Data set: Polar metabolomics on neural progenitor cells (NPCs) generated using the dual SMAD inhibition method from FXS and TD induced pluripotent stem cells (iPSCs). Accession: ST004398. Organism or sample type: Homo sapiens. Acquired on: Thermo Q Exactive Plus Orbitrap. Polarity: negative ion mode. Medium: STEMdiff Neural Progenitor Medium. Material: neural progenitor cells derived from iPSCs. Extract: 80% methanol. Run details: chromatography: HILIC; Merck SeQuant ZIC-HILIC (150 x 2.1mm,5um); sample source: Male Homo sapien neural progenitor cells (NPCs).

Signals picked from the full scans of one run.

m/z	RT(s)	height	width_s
404.053	567	1.4e5	31
238.986	567	1.4e5	3
226.092	567	1.3e5	4
433.943	568	6.9e5	8
629.897	568	1.4e5	16
314.893	568	1.3e5	14
479.870	568	1.3e5	18
119.024	569	9.9e5	20
116.024	569	8.5e5	26
117.019	569	4.8e5	11
97.434	569	4.4e5	13
96.505	569	4.2e5	13
280.036	569	3.9e5	14
117.045	569	3.4e5	16
193.629	569	2.9e5	10
196.276	569	2.8e5	11
190.061	569	2.5e5	18
168.041	569	2.2e5	10
448.340	569	2.0e5	7
136.014	569	1.9e5	8
232.902	569	1.7e5	9
241.120	569	1.3e5	4
378.013	569	1.4e5	13
191.057	570	8.8e5	13
213.089	570	8.6e5	4
236.902	570	8.1e5	11
257.044	570	5.9e5	3
204.088	570	5.4e5	13
162.030	570	5.2e5	6
156.056	570	4.8e5	20
158.035	570	4.6e5	20
193.072	570	4.5e5	13
199.062	570	4.4e5	13
586.854	570	4.3e5	5
176.082	570	4.3e5	18
255.100	570	4.3e5	7
230.068	570	3.2e5	16
115.029	570	3.1e5	7
201.089	570	2.7e5	17
252.100	570	2.7e5	4
144.019	570	2.6e5	10
257.079	570	2.2e5	4
653.842	570	1.9e5	11
124.039	570	1.8e5	6
235.083	570	1.8e5	4
273.111	570	1.7e5	7
261.039	570	1.6e5	3
638.348	570	1.6e5	4
254.069	570	1.5e5	4
279.100	570	1.5e5	4
432.856	570	1.5e5	11
256.902	570	1.5e5	3
308.058	570	1.5e5	28
245.068	570	1.4e5	4
270.100	570	1.4e5	4
244.120	570	1.4e5	7
258.063	570	1.3e5	3
241.012	570	1.3e5	10
316.869	572	6.8e5	13
194.960	572	4.3e5	7
132.945	572	3.6e5	13
555.865	572	3.4e5	15
118.950	572	2.5e5	18
140.975	572	2.3e5	10
194.921	572	2.2e5	6
300.909	572	2.1e5	14
475.990	572	1.8e5	25
426.819	572	1.5e5	13
611.802	572	1.4e5	4
488.877	573	4.9e5	15
198.917	573	3.4e5	28
298.858	573	2.7e5	14
194.858	573	2.6e5	9
618.786	573	1.8e5	11
357.000	573	9.1e5	18
78.960	575	8.1e5	9
397.890	575	3.4e5	16
514.824	575	2.8e5	16
133.028	575	2.5e5	6
78.963	575	2.4e5	18
266.088	575	2.1e5	20
364.065	575	1.6e5	16
233.068	575	1.5e5	4
136.014	575	1.3e5	9
333.059	575	1.1e6	11
554.779	575	2.1e5	14
94.003	576	7.2e5	4
96.976	576	4.6e5	9
513.823	576	3.6e5	15
634.746	576	3.4e5	11
478.922	576	2.5e5	10
133.062	576	2.3e5	11
157.086	576	2.2e5	7
496.863	576	2.0e5	18
652.756	576	1.9e5	18
226.109	576	1.7e5	10
225.061	576	1.4e5	6
210.007	577	1.3e6	10
71.012	577	9.4e5	10
480.982	577	9.2e5	11
610.800	577	6.8e5	16
436.828	577	5.7e5	22
230.991	577	4.1e5	14
96.938	577	3.6e5	13
112.984	577	2.6e5	28
260.026	577	2.3e5	13
244.059	577	1.3e5	6
274.025	579	8.5e5	7
319.037	579	8.4e5	12
96.972	579	8.2e5	21
228.089	579	6.8e5	3
72.992	579	4.9e5	13
277.033	579	4.4e5	13
143.035	579	3.3e5	7
185.046	579	2.8e5	7
160.070	579	2.5e5	7
91.039	579	2.4e5	23
213.078	579	2.3e5	11
158.054	579	2.3e5	10
172.070	579	2.3e5	9
108.032	579	2.0e5	7
201.089	579	1.9e5	6
137.054	579	1.9e5	7
271.095	579	1.8e5	20
95.060	579	1.8e5	9
187.073	579	1.7e5	6
222.078	579	1.6e5	4
125.071	579	1.5e5	7
133.762	579	1.5e5	7
96.506	579	1.5e5	7
414.868	579	1.4e5	14
285.111	579	1.3e5	14
334.063	579	1.3e5	11
245.079	579	1.3e5	9
237.980	579	6.7e5	10
317.058	580	8.4e5	10
143.070	580	2.2e5	14
374.957	580	2.1e5	13
349.022	580	2.0e5	23
321.063	580	1.7e5	9
182.046	580	1.4e5	6
266.968	582	7.6e5	11
152.985	582	5.2e5	10
276.980	582	3.1e5	13
98.965	582	2.5e5	44
232.990	582	1.9e5	11
278.975	582	1.7e5	13
412.883	583	9.0e5	24
165.018	583	3.5e5	11
534.805	583	3.2e5	20
325.184	583	3.1e5	38
99.007	583	1.9e5	33
472.934	583	1.8e5	16
126.018	583	1.7e5	18
510.861	583	1.7e5	18
209.030	583	1.5e5	9
182.963	583	1.5e5	19
335.879	583	1.4e5	28
318.061	583	1.4e5	8
80.964	585	5.9e5	47
412.870	585	5.4e5	27
387.118	585	4.9e5	10
265.148	585	2.8e5	32
192.066	586	4.2e5	14
423.162	586	1.8e5	30
474.813	586	1.6e5	27
387.010	586	5.1e5	10
109.003	587	2.2e5	9
311.169	587	2.2e5	31
124.047	587	2.1e5	28
129.029	587	2.1e5	10
434.864	587	2.1e5	17
122.975	587	2.0e5	9
164.057	587	1.7e5	11
185.111	587	1.4e5	18
308.099	587	1.3e5	10
170.996	589	2.8e5	66
311.981	590	2.2e5	10
312.978	590	8.6e5	11
535.037	592	3.8e5	10
85.003	592	2.0e5	11
137.071	592	1.6e5	11
203.067	592	1.4e5	10
426.914	592	1.5e5	17
147.030	593	3.6e5	7
603.966	593	2.3e5	14
94.037	593	1.8e5	27
106.036	593	1.7e5	16
139.014	593	1.6e5	9
78.955	593	1.5e5	10
745.895	593	1.5e5	10
422.026	594	7.2e5	10
723.912	594	5.6e5	16
626.935	594	3.2e5	13
264.474	596	4.6e5	10
568.056	596	2.2e5	13
100.984	596	2.0e5	19
88.987	596	1.5e5	11
328.937	596	4.5e5	17
627.934	596	1.6e5	14
134.046	597	6.7e5	49
115.029	597	2.5e5	19
88.003	597	2.0e5	26
99.055	597	1.7e5	73
185.154	597	1.4e5	17
625.936	598	1.0e6	11
545.969	598	9.0e5	11
282.020	598	7.4e5	10
516.973	598	3.8e5	7
390.955	598	2.0e5	21
546.504	598	1.3e5	9
192.077	599	2.7e5	24
392.904	599	1.9e5	10
565.094	599	2.2e5	13
138.066	600	1.3e6	20
144.056	600	1.2e6	16
166.061	600	1.2e6	7
74.023	600	1.2e6	89
150.030	600	1.1e6	20
164.046	600	1.1e6	16
139.050	600	1.0e6	9
138.030	600	1.0e6	10
134.071	600	9.9e5	13
123.019	600	9.7e5	20
120.019	600	9.3e5	9
108.055	600	9.3e5	19
115.014	600	9.0e5	7
188.057	600	9.0e5	10
117.020	600	8.9e5	7
135.055	600	8.6e5	10
96.055	600	8.4e5	19
140.045	600	8.2e5	10
94.028	600	7.7e5	19
104.024	600	7.5e5	7
151.050	600	7.5e5	7
147.030	600	7.0e5	7
113.034	600	6.8e5	20
200.094	600	6.6e5	14
193.072	600	6.6e5	13
151.061	600	6.4e5	7
196.062	600	6.4e5	14
135.066	600	6.4e5	14
132.019	600	6.3e5	9
137.046	600	6.2e5	9
176.046	600	6.1e5	16
135.019	600	5.9e5	7
177.041	600	5.8e5	13
84.019	600	5.7e5	11
97.003	600	5.6e5	7
176.057	600	5.6e5	6
204.088	600	5.5e5	9
98.035	600	5.4e5	7
218.068	600	5.3e5	7
203.057	600	5.1e5	9
76.003	600	4.9e5	14
211.073	600	4.9e5	10
123.030	600	4.8e5	9
168.041	600	4.8e5	7
148.062	600	4.7e5	7
207.088	600	4.5e5	7
94.040	600	4.4e5	6
126.030	600	4.3e5	19
185.046	600	4.0e5	9
188.093	600	4.0e5	7
182.056	600	3.9e5	7
100.003	600	3.8e5	19
170.046	600	3.5e5	7
76.987	600	3.5e5	6
174.040	600	3.4e5	61
144.019	600	3.4e5	7
220.083	600	3.4e5	3
187.073	600	3.3e5	7
102.018	600	3.2e5	84
181.072	600	3.2e5	6
112.050	600	3.2e5	64
112.003	600	3.2e5	17
242.105	600	3.1e5	26
167.057	600	3.1e5	9
141.066	600	3.0e5	16
201.089	600	3.0e5	7
132.039	600	3.0e5	7
246.100	600	2.9e5	6
126.018	600	2.9e5	6
234.099	600	2.9e5	3
168.077	600	2.8e5	6
137.071	600	2.8e5	6
178.073	600	2.7e5	14
216.052	600	2.7e5	6
197.057	600	2.6e5	6
167.045	600	2.6e5	6
215.068	600	2.5e5	7
153.066	600	2.4e5	20
131.043	600	2.3e5	10
160.070	600	2.2e5	17
113.023	600	2.2e5	82
96.044	600	2.2e5	10
176.065	600	2.2e5	9
195.052	600	2.1e5	6
149.082	600	2.1e5	17
188.046	600	1.9e5	6
194.056	600	1.9e5	24
187.081	600	1.8e5	6
101.034	600	1.7e5	27
188.082	600	1.7e5	7
199.098	600	1.7e5	21
164.071	600	1.6e5	11
221.104	600	1.6e5	4
186.066	600	1.6e5	19
215.057	600	1.6e5	10
270.100	600	1.5e5	4
260.115	600	1.5e5	9
260.079	600	1.5e5	7
346.948	600	2.3e5	20
272.000	602	3.2e5	10
289.116	603	1.1e6	9
189.051	603	4.6e5	14
176.926	603	1.5e5	9
387.093	604	2.4e5	10
308.978	604	1.8e5	11
182.963	604	1.4e5	21
625.947	605	3.4e5	7
394.846	605	1.6e5	34
317.099	605	1.5e5	9
319.044	606	4.8e5	25
536.069	606	3.4e5	8
426.012	607	2.4e5	6
198.917	607	2.0e5	19
207.052	607	2.0e5	14
231.100	607	1.9e5	35
187.081	607	1.9e5	7
174.030	607	1.8e5	14
285.111	607	1.6e5	39
252.924	607	1.4e5	13
270.111	607	1.3e5	39
241.012	608	5.4e5	9
393.008	608	1.7e5	20
436.828	608	1.5e5	14
132.029	609	9.1e5	10
175.035	609	8.8e5	10
314.880	609	3.1e5	14
349.054	609	2.8e5	14
105.018	609	2.6e5	46
106.036	609	1.8e5	24
96.044	609	1.8e5	53
338.989	609	1.7e5	9
357.000	609	1.1e6	9
416.966	610	1.7e5	8
454.839	610	1.5e5	14
476.959	610	2.1e5	9
94.003	612	1.3e6	36
94.040	612	4.5e5	33
100.998	612	3.7e5	6
176.065	612	2.4e5	6
139.014	612	2.3e5	6
545.103	612	2.1e5	9
192.088	612	2.1e5	13
178.072	612	2.0e5	7
221.068	612	2.0e5	4
122.054	612	2.0e5	6
88.003	612	1.9e5	7
229.073	612	1.9e5	3
149.071	612	1.9e5	21
151.070	612	1.8e5	9
131.060	612	1.6e5	14
139.061	612	1.5e5	9
269.079	612	1.4e5	4
126.055	612	1.3e5	11
519.052	612	1.6e5	9
378.981	613	2.3e5	9
563.113	613	1.2e6	9
425.081	613	4.2e5	10
104.024	616	5.6e5	34
190.061	616	3.3e5	43
84.044	616	1.8e5	30
173.046	617	1.3e6	36
137.035	617	1.2e6	42
119.024	617	1.2e6	32
146.035	617	1.2e6	42
173.082	617	1.1e6	36
96.008	617	1.1e6	20
190.073	617	1.0e6	40
146.071	617	1.0e6	40
116.024	617	1.0e6	40
461.027	617	9.4e5	13
133.040	617	9.4e5	42
216.089	617	9.1e5	42
214.073	617	9.0e5	42
607.175	617	9.0e5	8
201.078	617	8.2e5	42
184.062	617	7.7e5	42
158.046	617	7.7e5	26
130.032	617	7.3e5	10
191.057	617	7.1e5	30
200.057	617	7.0e5	24
178.061	617	6.9e5	36
160.062	617	6.9e5	39
213.089	617	6.6e5	42
183.067	617	6.6e5	36
174.066	617	6.4e5	42
161.082	617	6.2e5	40
